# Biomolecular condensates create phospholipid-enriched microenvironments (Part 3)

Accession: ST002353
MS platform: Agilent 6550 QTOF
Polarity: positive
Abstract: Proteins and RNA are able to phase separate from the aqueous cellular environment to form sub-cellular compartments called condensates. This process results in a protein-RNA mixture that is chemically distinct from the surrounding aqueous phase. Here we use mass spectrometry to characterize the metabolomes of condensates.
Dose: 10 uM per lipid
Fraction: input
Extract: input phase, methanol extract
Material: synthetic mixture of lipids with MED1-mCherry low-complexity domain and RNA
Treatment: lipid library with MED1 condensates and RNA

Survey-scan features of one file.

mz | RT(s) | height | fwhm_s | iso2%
294.211 | 205 | 1.5e5 | 13 | -
187.072 | 213 | 1.4e5 | 279 | -
159.077 | 218 | 1.1e5 | 194 | -
131.082 | 224 | 7.4e4 | 215 | -
227.176 | 229 | 1.9e5 | 21 | -
220.170 | 229 | 4.9e4 | 108 | -
300.203 | 230 | 7.8e5 | 19 | -
305.158 | 231 | 4.3e4 | 19 | -
283.176 | 232 | 4.9e5 | 19 | -
301.206 | 233 | 1.1e5 | 19 | -
149.010 | 233 | 4.4e4 | 25 | -
196.046 | 234 | 5.9e4 | 23 | -
294.209 | 246 | 1.4e5 | 6 | -
293.100 | 254 | 1.7e7 | 273 | 2
260.166 | 254 | 4.9e4 | 204 | -
208.118 | 257 | 8.2e4 | 15 | -
277.143 | 273 | 4.8e4 | 16 | -
327.202 | 274 | 1.8e5 | 22 | -
344.229 | 276 | 1.0e6 | 20 | 3
189.087 | 280 | 3.2e5 | 273 | -
160.061 | 280 | 1.5e5 | 274 | -
196.064 | 281 | 1.0e5 | 17 | -
247.093 | 288 | 5.7e4 | 263 | -
265.140 | 294 | 9.4e4 | 19 | -
294.209 | 306 | 1.4e5 | 9 | -
388.255 | 320 | 6.8e5 | 18 | 3
292.115 | 336 | 8.0e4 | 77 | -
571.431 | 346 | 4.7e4 | 14 | -
432.282 | 357 | 4.8e5 | 15 | 4
593.443 | 370 | 6.2e4 | 14 | -
321.130 | 376 | 1.9e5 | 15 | -
476.307 | 389 | 3.8e5 | 12 | -
615.457 | 391 | 8.3e4 | 14 | -
453.344 | 399 | 1.5e5 | 11 | -
321.094 | 399 | 1.3e5 | 14 | -
294.208 | 410 | 1.3e5 | 5 | -
637.470 | 410 | 8.4e4 | 13 | -
604.354 | 410 | 4.1e4 | 10 | -
764.136 | 413 | 5.1e4 | 20 | -
520.334 | 418 | 2.5e5 | 12 | -
